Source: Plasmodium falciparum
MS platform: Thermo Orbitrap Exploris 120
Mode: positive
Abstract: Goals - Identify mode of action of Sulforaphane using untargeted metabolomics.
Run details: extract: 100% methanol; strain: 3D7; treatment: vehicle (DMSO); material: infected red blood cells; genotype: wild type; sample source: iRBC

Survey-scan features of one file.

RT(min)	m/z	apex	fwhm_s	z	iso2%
6.33	286.310	4.1e5	25	-	-
6.33	737.579	3.6e5	21	-	-
6.33	382.180	3.4e5	12	-	-
6.33	781.557	3.3e5	15	-	-
6.33	212.102	2.4e5	6	-	-
6.33	84.286	2.3e5	57	-	-
6.33	81.731	2.3e5	35	-	-
6.35	782.569	1.9e6	64	-	-
6.35	259.202	7.3e5	32	-	-
6.35	706.539	6.8e5	25	-	-
6.35	802.632	4.9e5	37	-	-
6.35	748.621	4.6e5	24	-	-
6.35	365.207	4.2e5	68	-	-
6.35	836.544	3.8e5	44	-	-
6.35	257.150	3.8e5	69	-	-
6.35	652.321	3.0e5	6	-	-
6.35	516.401	2.8e5	21	-	-
6.35	755.430	2.7e5	9	-	-
6.35	792.637	2.6e5	25	-	-
6.35	772.622	2.5e5	26	-	-
6.37	233.915	3.7e5	70	-	-
6.37	770.569	3.2e5	24	-	-
6.37	753.562	3.1e5	47	-	-
6.38	882.607	6.1e5	22	-	-
6.38	745.557	5.2e5	46	-	-
6.38	837.620	3.3e5	27	-	-
6.38	279.145	2.3e5	13	-	-
6.40	834.600	2.8e5	56	-	-
6.40	640.588	2.7e5	22	-	-
6.41	676.428	3.1e5	7	-	-
6.43	780.554	6.3e5	36	-	-
6.43	654.414	2.8e5	10	-	-
6.43	198.149	2.5e5	26	-	-
6.43	454.368	2.4e5	8	-	-
6.43	680.429	2.3e5	8	-	-
6.44	152.071	1.6e6	10	-	-
6.44	383.218	7.7e5	70	-	-
6.44	400.198	3.1e5	23	-	-
6.44	538.251	2.5e5	11	-	-
6.46	283.140	4.4e5	15	-	-
